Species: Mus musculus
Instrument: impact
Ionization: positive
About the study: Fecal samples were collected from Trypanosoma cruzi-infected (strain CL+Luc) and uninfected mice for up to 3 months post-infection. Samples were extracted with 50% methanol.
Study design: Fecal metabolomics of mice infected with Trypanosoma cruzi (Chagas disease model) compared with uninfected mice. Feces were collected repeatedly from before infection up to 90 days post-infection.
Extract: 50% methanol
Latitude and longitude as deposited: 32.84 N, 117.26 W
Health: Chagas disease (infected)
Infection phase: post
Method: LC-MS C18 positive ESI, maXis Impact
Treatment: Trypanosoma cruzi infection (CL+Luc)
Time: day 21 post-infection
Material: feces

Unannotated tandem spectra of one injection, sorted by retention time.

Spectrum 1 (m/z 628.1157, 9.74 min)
strong (>30%): 447.295 626.424
medium (5-30%): 81.037 87.049 99.086 108.091 115.080 117.096 157.127 175.137 313.202 331.211 351.226 371.244 380.244 389.257 391.228 409.274 438.289 439.284 467.310 468.303 505.337 563.379 621.418 623.402 624.748 625.085

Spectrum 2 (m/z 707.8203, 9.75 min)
strong (>30%): 81.037 87.049 89.065 99.086 115.080 117.096 133.092 157.127 175.136 177.116 233.180 380.248 389.251 393.214 402.256 447.292 496.334 498.309 505.336 563.376 585.374 607.398 621.419 653.431 679.466 695.460 704.777

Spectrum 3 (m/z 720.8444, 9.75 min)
strong (>30%): 117.096 717.139 717.472 717.804 718.230 718.476
medium (5-30%): 87.049 99.086 115.080 133.091 157.107 157.128 175.137 233.178 389.249 447.292 491.300 505.330 563.373 607.398 621.423 636.403 679.456 685.464 716.799 717.983 718.141 718.733

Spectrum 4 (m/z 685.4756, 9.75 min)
strong (>30%): 117.097 133.090 157.127 175.138 447.292 682.091 682.432 682.776 683.116 683.444
medium (5-30%): 99.086 233.179 389.246 417.266 424.279 431.284 439.282 446.285 467.314 468.308 482.316 483.309 496.334 525.344 554.372 665.448 679.466 683.779

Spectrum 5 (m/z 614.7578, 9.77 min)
strong (>30%): 87.050 99.085 117.096 133.091 157.107 175.135 186.128 233.180 289.162 371.240 380.251 388.243 389.250 405.249 409.269 417.267 447.296 463.291 504.329 505.334 506.339 521.335 563.389 579.376 611.390 611.895 612.895 613.145

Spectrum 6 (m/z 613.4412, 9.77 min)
strong (>30%): 87.051 99.087 108.091 115.080 117.096 157.127 175.138 233.179 313.203 347.206 388.245 389.252 446.287 447.296 463.288 505.336 563.378 579.378 611.388 611.893
medium (5-30%): 417.270 429.281 448.299 475.306 487.326 525.357 564.385

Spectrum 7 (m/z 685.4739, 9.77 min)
strong (>30%): 89.065 115.079 117.095 133.090 175.138 233.181 380.246 389.249 447.292 460.305 496.332 505.334 554.377 563.375 621.409 679.455 682.083 682.430 682.782 683.111 683.444 683.781
medium (5-30%): 157.127 361.219 438.290 439.283 489.315 639.383

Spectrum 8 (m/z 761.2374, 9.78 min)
strong (>30%): 117.096 157.126 175.137 186.129 233.178 351.228 380.250 380.749 389.253 409.271 409.770 438.290 438.790 447.293 467.311 467.815 496.332 496.834 505.336 525.353 525.853 554.372 563.380 583.395 621.419 679.457 737.502
medium (5-30%): 371.246

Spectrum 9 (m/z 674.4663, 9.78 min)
strong (>30%): 117.095 674.458
medium (5-30%): 87.050 99.086 108.090 115.081 133.090 157.126 175.138 177.120 186.127 233.176 371.245 381.242 389.254 395.257 424.279 433.280 439.281 447.297 453.299 482.320 505.338 512.332 533.349 540.358 621.417 672.782

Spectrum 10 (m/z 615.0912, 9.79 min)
strong (>30%): 81.036 87.049 108.091 115.080 117.095 133.090 175.137 186.126 197.122 371.242 389.252 417.268 438.285 447.295 475.306 496.337 504.325 505.339 521.324 563.381 612.898 613.145 613.393

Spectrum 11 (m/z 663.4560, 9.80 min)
strong (>30%): 87.050 99.087 117.097 133.090 157.125 175.137 233.180 389.256 419.264 447.294 660.083 660.427 661.081
medium (5-30%): 89.066 313.202 403.239 405.246 424.276 463.288 468.296 475.312 477.310 482.318 505.330 579.372 621.417 659.938 660.935

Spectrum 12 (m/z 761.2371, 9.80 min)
strong (>30%): 117.096 175.136 186.128 233.177 351.229 380.248 389.254 409.269 409.774 438.292 438.792 447.295 467.312 467.811 496.332 496.834 505.336 525.352 525.852 554.374 554.875 563.377 583.397 612.416 621.419 679.458 737.502 738.506

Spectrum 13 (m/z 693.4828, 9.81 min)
strong (>30%): 87.050 99.084 117.095 157.126 175.137 186.130 233.180 313.200 389.251 409.270 438.289 447.291 476.295 505.324 525.350 563.373 621.423 679.458 691.471 691.747
medium (5-30%): 89.066 115.081 144.083 331.212 475.303 496.332 496.836 639.392

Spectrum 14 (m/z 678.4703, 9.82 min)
strong (>30%): 117.096 175.137 447.295 674.963 675.448 675.949
medium (5-30%): 87.050 89.064 99.086 108.092 115.080 144.083 157.127 186.127 233.180 331.211 389.253 438.292 454.286 460.312 491.314 505.333 512.329 563.372 621.419 674.711 675.684 676.453

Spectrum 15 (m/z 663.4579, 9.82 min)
strong (>30%): 87.049 115.080 117.096 133.091 157.126 175.136 233.177 361.223 371.247 389.253 403.252 424.276 432.272 438.289 446.285 447.291 482.316 505.341 562.367 563.375 621.411 660.084 660.417 660.677 660.750 660.929 661.439

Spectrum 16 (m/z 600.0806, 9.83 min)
strong (>30%): 117.096 157.114 157.125 175.140 331.214 361.219 371.241 389.253 438.287 447.296 453.296 482.311 505.335 596.942
medium (5-30%): 87.049 99.086 108.092 115.079 186.126 313.203 380.243 419.260 502.327 563.369 564.388 598.400

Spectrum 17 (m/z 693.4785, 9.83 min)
strong (>30%): 99.086 117.096 175.136 233.179 273.193 331.209 349.187 351.227 371.240 389.244 409.263 438.286 447.291 467.311 505.332 506.332 563.371 621.411 673.954 674.204 679.458 691.449 691.968
medium (5-30%): 144.081 186.127 407.227 496.330 622.421

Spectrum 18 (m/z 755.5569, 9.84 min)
strong (>30%): 87.049 99.086 115.081 117.095 157.127 175.137 233.178 380.249 389.252 409.271 438.291 438.791 447.296 467.312 467.810 496.334 505.337 525.354 525.848 554.374 563.375 583.392 621.421 679.457 711.956 737.500
medium (5-30%): 108.090 496.831

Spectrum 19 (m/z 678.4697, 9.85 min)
strong (>30%): 87.049 99.087 115.080 117.095 133.090 157.126 175.137 233.178 389.252 447.293 467.312 483.303 505.333 563.379 621.421 653.415 674.959 675.449 675.952 676.456
medium (5-30%): 313.201 331.210 421.240 425.267 438.288 479.288 541.348 595.369

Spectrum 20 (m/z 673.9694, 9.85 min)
strong (>30%): 115.081 117.096 175.138 233.179 389.252 438.291 447.292 483.305 505.341 563.378 621.421 653.411 671.682
medium (5-30%): 87.049 99.085 133.091 157.126 313.202 380.246 425.268 454.290 467.313 475.308 511.338 525.351 570.374 671.442 671.927

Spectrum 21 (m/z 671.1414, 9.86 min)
strong (>30%): 87.049 99.086 115.081 117.096 133.090 157.125 175.135 233.178 313.203 380.252 389.253 409.267 421.245 431.277 438.290 447.293 453.299 482.316 505.337 563.376 621.420 653.421 667.412 667.742 668.082 668.435 668.763 669.431

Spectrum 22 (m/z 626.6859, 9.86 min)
strong (>30%): 624.077 624.410 624.745
medium (5-30%): 108.091 117.095 133.091 157.107 157.126 175.139 233.181 313.199 389.250 409.268 417.263 438.291 446.290 447.295 467.313 475.303 496.331 504.332 505.337 525.361 540.356 563.370 621.410 623.414 625.084

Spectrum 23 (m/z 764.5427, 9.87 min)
strong (>30%): 117.096 175.137 186.129 233.178 351.228 380.249 389.254 409.271 409.771 438.290 438.791 447.294 467.311 467.813 496.333 496.835 505.337 525.354 525.855 554.376 554.878 563.376 583.396 621.420 679.461 737.502 738.507
medium (5-30%): 99.085

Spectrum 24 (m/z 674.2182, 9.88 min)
strong (>30%): 99.085 108.091 115.082 117.096 157.126 175.137 186.129 233.177 313.202 380.248 389.251 425.266 438.290 447.294 467.310 505.336 563.380 621.417
medium (5-30%): 133.090 255.160 421.244 446.285 460.302 496.324 648.770 653.407 671.440 671.681

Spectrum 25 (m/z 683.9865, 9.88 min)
strong (>30%): 99.085 117.096 175.136 409.272 447.295 467.317 505.330 563.376 621.409 663.443 664.113 679.461 680.446 681.458 681.752 682.088 682.423
medium (5-30%): 133.090 157.129 313.201 380.250 389.244 438.289 460.808 476.296 525.850 612.414 663.783

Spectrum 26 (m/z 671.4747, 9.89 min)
strong (>30%): 117.097 133.089 157.126 175.138 233.178 313.197 331.210 381.238 389.253 424.274 438.293 447.291 453.297 467.306 482.312 489.323 496.331 504.323 505.336 511.339 563.369 595.366 648.771 649.099 668.069 668.417 669.433 669.935

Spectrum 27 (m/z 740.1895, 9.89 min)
strong (>30%): 117.096 133.091 157.128 175.137 233.180 736.484 736.817 737.148 737.494
medium (5-30%): 87.049 89.064 99.086 115.079 349.186 389.246 410.261 438.294 447.296 505.342 520.327 679.458 695.974 696.221 696.463 736.160 737.812 738.142 738.496

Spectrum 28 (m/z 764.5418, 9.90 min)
strong (>30%): 117.096 157.109 175.137 186.128 351.228 380.249 389.253 409.270 409.771 438.290 438.792 447.294 467.312 467.812 496.331 496.833 505.336 525.353 525.854 554.374 554.877 563.378 583.394 621.419 679.462 737.503
medium (5-30%): 99.085 313.203

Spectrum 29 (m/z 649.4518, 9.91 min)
strong (>30%): 81.037 99.086 115.080 117.096 133.091 157.107 157.126 175.137 313.201 380.248 389.254 409.270 410.262 439.280 447.293 448.298 449.277 467.311 468.304 497.815 505.335 526.346 563.377 565.359 621.418 622.425 646.425 647.432

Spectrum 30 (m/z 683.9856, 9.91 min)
strong (>30%): 117.095 175.136 447.293 505.335 563.376 621.414 663.444 663.772 679.460 681.752 682.088 682.430
medium (5-30%): 89.065 108.092 133.092 157.126 186.127 233.180 380.243 409.265 467.305 467.811 496.328 523.320 639.402 641.429 680.445 680.778
